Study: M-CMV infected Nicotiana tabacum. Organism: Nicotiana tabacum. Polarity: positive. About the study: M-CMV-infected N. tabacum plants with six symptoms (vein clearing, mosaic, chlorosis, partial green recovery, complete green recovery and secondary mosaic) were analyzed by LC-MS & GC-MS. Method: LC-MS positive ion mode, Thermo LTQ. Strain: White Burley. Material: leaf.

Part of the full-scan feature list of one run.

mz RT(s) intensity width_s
222.0 241 6.8e4 2
227.2 241 6.5e4 3
823.3 244 2.3e5 2
845.6 244 7.4e4 2
404.5 245 1.3e5 2
95.6 245 1.3e5 3
181.1 247 2.9e5 4
821.3 247 3.2e5 2
843.4 247 9.2e4 2
591.2 249 9.1e4 1
278.3 250 6.1e6 2
548.1 250 2.8e5 2
209.2 250 8.4e4 2
553.4 250 8.3e4 2
531.3 250 7.5e4 2
348.2 252 9.3e4 2
407.3 253 1.3e5 2
342.2 253 1.6e5 2
402.1 253 8.2e4 2
212.0 253 1.2e6 2
195.2 253 1.8e5 2
217.1 253 6.5e4 3
549.1 255 1.0e5 3
246.3 257 1.6e6 2
450.3 257 4.4e5 2
455.4 257 3.4e5 2
95.6 257 1.5e5 9
955.6 257 6.9e4 2
807.4 258 6.4e4 2
290.4 258 1.3e6 2
334.4 260 2.9e5 2
488.1 261 1.3e5 2
359.3 261 1.1e5 2
493.3 261 6.9e4 2
202.3 261 1.8e5 2
357.3 262 8.6e4 2
372.1 262 9.4e4 2
246.3 263 8.9e4 2
807.4 267 3.0e6 2
829.6 267 8.3e5 2
851.4 267 9.9e4 2
954.6 269 1.5e5 2
403.3 273 1.1e5 2
230.2 273 6.6e4 2
95.7 273 2.2e5 6
374.2 273 7.6e4 2
470.3 274 1.3e6 2
475.3 274 4.7e5 2
394.3 275 1.9e5 2
399.4 275 1.1e5 2
288.1 276 1.4e5 2
293.3 276 8.9e4 2
805.4 277 2.0e5 2
433.8 277 7.8e4 2
827.6 277 6.6e4 2
226.1 277 7.7e6 2
227.0 277 2.3e6 2
209.2 277 9.8e5 2
231.1 277 3.6e5 2
210.2 277 2.9e5 2
232.2 277 1.1e5 2
208.2 277 6.0e5 2
207.3 277 1.0e5 2
224.7 278 2.4e5 2
490.2 278 4.4e5 2
495.3 278 1.3e5 2
390.2 279 8.2e4 2
389.1 279 6.9e4 2
502.2 280 1.5e5 2
507.5 280 1.2e5 2
95.6 280 1.2e5 7
315.3 280 1.0e5 2
525.5 280 7.1e4 3
331.2 281 2.1e5 2
314.3 281 1.6e5 2
332.2 281 9.2e4 2
268.3 281 8.1e4 2
336.3 281 6.5e4 2
527.5 281 6.9e4 2
436.3 282 6.8e4 4
96.1 285 3.5e5 16
507.5 285 3.2e5 2
502.1 285 2.8e5 2
287.2 285 8.5e4 2
527.5 285 7.5e4 3
805.4 286 5.7e5 2
827.6 286 1.5e5 2
216.1 286 6.5e4 2
274.3 286 4.0e6 2
340.5 287 9.0e4 2
318.4 287 3.0e6 2
362.5 287 8.7e5 2
406.5 288 1.4e5 2
384.5 288 8.5e4 2
527.6 289 6.3e4 3
673.8 289 6.6e4 2
346.2 290 2.2e6 2
351.4 290 6.8e5 2
230.3 290 6.4e5 2
679.1 290 2.8e5 2
213.2 290 1.1e5 2
293.2 290 8.9e4 2
311.2 290 8.5e4 2
274.4 290 2.2e5 2
158.2 290 1.3e5 2
266.3 291 1.8e5 2
290.4 291 1.2e5 2
244.2 291 5.4e5 2
186.3 291 4.7e5 2
288.4 291 2.0e5 2
105.9 292 6.2e4 78
450.3 293 1.1e5 3
363.4 293 8.0e4 3
228.2 293 3.1e5 2
282.3 293 1.8e5 2
288.4 295 5.7e5 2
377.3 295 8.5e4 3
372.1 295 8.2e4 4
287.2 295 9.3e4 2
345.4 295 8.8e4 2
244.3 296 6.8e4 2
393.4 297 6.0e5 3
388.0 297 2.0e5 3
304.3 297 1.1e5 4
197.1 297 1.0e5 3
195.2 297 8.2e4 2
348.2 297 8.7e5 2
353.4 297 3.3e5 2
291.3 297 1.5e5 2
354.3 297 1.3e5 2
405.1 297 8.3e4 2
409.3 297 6.3e4 2
225.2 298 1.6e5 2
734.2 298 7.4e4 2
371.3 298 6.5e4 2
302.4 298 2.1e6 2
346.5 298 1.4e6 2
390.5 298 2.8e5 2
258.4 299 2.1e5 2
502.2 299 1.1e5 2
507.5 300 1.0e5 2
996.0 300 7.8e4 2
316.5 301 3.7e5 3
345.5 301 6.4e4 4
356.1 302 6.4e5 3
361.4 302 4.8e5 3
318.4 302 1.5e5 2
355.6 302 1.4e5 2
374.6 303 4.2e5 1
311.2 303 1.9e5 2
418.6 303 9.7e4 1
284.5 303 8.4e4 2
330.5 303 6.1e5 2
478.3 303 8.4e4 2
333.4 303 7.1e4 3
483.3 303 6.8e4 2
286.5 304 6.5e4 2
96.0 304 3.4e5 18
328.2 304 2.1e5 2
275.2 305 1.5e5 2
567.5 306 6.5e4 2
343.4 306 7.1e4 2
509.5 307 1.3e5 3
358.5 307 1.0e5 2
332.1 307 3.6e5 1
337.3 307 2.4e5 1
432.2 308 1.5e6 2
437.4 308 3.6e5 2
431.6 308 2.0e5 3
248.2 308 1.2e5 2
799.7 308 7.2e4 2
343.4 309 1.4e5 2
657.5 309 1.3e5 4
652.3 309 1.3e5 3
303.4 309 1.2e5 2
305.3 309 8.6e4 3
338.2 309 8.5e4 3
330.2 309 8.4e4 2
645.5 310 8.0e5 2
640.2 310 7.2e5 2
95.7 310 1.7e5 4
328.3 311 7.7e4 3
287.3 311 8.4e4 4
699.7 312 8.1e4 3
591.6 312 9.1e4 3
244.1 312 8.3e4 3
375.4 312 7.6e4 3
484.3 312 7.1e4 2
340.3 312 7.0e4 2
370.2 313 2.5e5 3
687.5 313 2.2e5 2
407.4 313 1.2e5 3
195.1 313 7.7e4 4
682.3 313 6.9e4 3
654.3 313 1.4e6 2
659.5 313 1.2e6 2
96.0 313 2.0e5 8
727.1 313 7.7e4 2
374.1 313 6.6e4 2
322.6 314 1.2e5 2
